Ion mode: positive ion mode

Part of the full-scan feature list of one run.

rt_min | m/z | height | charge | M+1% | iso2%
7.21 | 190.107 | 3.9e5 | - | - | -
7.21 | 558.146 | 3.4e5 | - | - | -
7.21 | 560.165 | 2.9e5 | - | - | -
7.21 | 437.108 | 2.8e5 | - | - | -
7.21 | 245.076 | 2.2e5 | - | - | -
7.21 | 157.097 | 2.0e5 | - | - | -
7.21 | 201.087 | 2.0e5 | - | - | -
7.21 | 426.104 | 1.9e5 | - | - | -
7.21 | 440.139 | 1.9e5 | - | - | -
7.21 | 350.088 | 1.8e5 | - | - | -
7.21 | 576.157 | 1.7e5 | - | - | -
7.21 | 406.078 | 1.7e5 | - | - | -
7.21 | 497.142 | 1.7e5 | - | - | -
7.21 | 553.171 | 1.6e5 | - | - | -
7.21 | 441.116 | 1.6e5 | - | - | -
7.21 | 539.153 | 1.5e5 | - | - | -
7.21 | 332.078 | 1.5e5 | - | - | -
7.21 | 473.142 | 1.4e5 | - | - | -
7.21 | 455.131 | 1.4e5 | - | - | -
7.21 | 358.124 | 1.3e5 | - | - | -
7.21 | 691.219 | 1.2e5 | - | - | -
7.21 | 420.094 | 1.2e5 | - | - | -
7.21 | 189.039 | 1.1e5 | - | - | -
7.21 | 524.141 | 1.1e5 | - | - | -
7.21 | 484.146 | 1.0e5 | - | - | -
7.21 | 571.164 | 1.0e5 | - | - | -
7.21 | 570.182 | 9.6e4 | - | - | -
7.21 | 491.152 | 9.2e4 | - | - | -
7.21 | 258.108 | 9.0e4 | - | - | -
7.21 | 477.044 | 8.9e4 | - | - | -
7.21 | 477.102 | 8.9e4 | - | - | -
7.21 | 400.125 | 8.7e4 | - | - | -
7.21 | 214.082 | 8.3e4 | - | - | -
7.21 | 352.104 | 8.3e4 | - | - | -
7.21 | 500.144 | 7.7e4 | - | - | -
7.21 | 535.145 | 7.6e4 | - | - | -
7.21 | 437.121 | 7.6e4 | - | - | -
7.21 | 310.175 | 7.5e4 | - | - | -
7.21 | 472.145 | 7.3e4 | - | - | -
7.21 | 492.151 | 7.3e4 | - | - | -
7.21 | 464.155 | 7.3e4 | - | - | -
7.21 | 421.144 | 6.9e4 | - | - | -
7.21 | 552.172 | 6.8e4 | - | - | -
7.21 | 521.095 | 6.0e4 | - | - | -
7.21 | 338.108 | 5.1e4 | - | - | -
7.21 | 500.081 | 4.5e4 | - | - | -
7.21 | 310.112 | 4.4e4 | - | - | -
7.21 | 598.139 | 4.2e4 | - | - | -
7.24 | 418.075 | 4.3e5 | - | - | -
7.24 | 395.097 | 4.0e5 | - | - | -
7.24 | 187.108 | 3.4e5 | - | - | -
7.24 | 261.144 | 3.3e5 | - | - | -
7.24 | 413.120 | 3.1e5 | - | - | -
7.24 | 378.083 | 2.8e5 | - | - | -
7.24 | 515.152 | 2.2e5 | - | - | -
7.24 | 217.118 | 2.1e5 | - | - | -
7.24 | 493.148 | 1.9e5 | 1 | 48 | -
7.24 | 176.038 | 1.8e5 | - | - | -
7.24 | 414.104 | 1.8e5 | - | - | -
7.24 | 353.118 | 1.8e5 | - | - | -
7.24 | 422.109 | 1.7e5 | - | - | -
7.24 | 127.050 | 1.7e5 | - | - | -
7.24 | 540.137 | 1.7e5 | - | - | -
7.24 | 307.076 | 1.6e5 | - | - | -
7.24 | 510.161 | 1.5e5 | - | - | -
7.24 | 395.110 | 1.4e5 | - | - | -
7.24 | 360.072 | 1.4e5 | - | - | -
7.24 | 205.064 | 1.3e5 | - | - | -
7.24 | 460.073 | 1.3e5 | - | - | -
7.24 | 319.095 | 1.2e5 | - | - | -
7.24 | 122.081 | 1.1e5 | - | - | -
7.24 | 405.082 | 1.1e5 | - | - | -
7.24 | 517.172 | 1.1e5 | - | - | -
7.24 | 172.060 | 1.0e5 | - | - | -
7.24 | 412.124 | 9.9e4 | - | - | -
7.24 | 272.076 | 9.7e4 | - | - | -
7.24 | 301.102 | 9.2e4 | - | - | -
7.24 | 354.202 | 8.9e4 | - | - | -
7.24 | 158.027 | 8.8e4 | - | - | -
7.24 | 146.027 | 7.1e4 | - | - | -
7.24 | 244.093 | 7.1e4 | - | - | -
7.24 | 342.102 | 6.9e4 | - | - | -
7.24 | 786.598 | 6.7e4 | - | - | -
7.24 | 326.108 | 6.4e4 | - | - | -
7.24 | 122.049 | 5.3e4 | - | - | -
7.24 | 214.071 | 5.2e4 | - | - | -
7.26 | 392.118 | 4.2e5 | - | - | -
7.26 | 466.118 | 3.7e5 | - | - | -
7.26 | 315.034 | 2.2e5 | - | - | -
7.26 | 369.042 | 2.1e5 | - | - | -
7.26 | 306.081 | 1.5e5 | - | - | -
7.26 | 171.029 | 1.3e5 | - | - | -
7.26 | 116.077 | 1.1e5 | - | - | -
7.26 | 470.153 | 1.1e5 | - | - | -
7.26 | 256.092 | 1.1e5 | - | - | -
7.26 | 218.046 | 8.6e4 | - | - | -
7.26 | 243.061 | 6.8e4 | - | - | -
7.26 | 499.160 | 6.5e4 | - | - | -
7.26 | 331.113 | 5.8e4 | - | - | -
7.26 | 128.071 | 5.7e4 | - | - | -
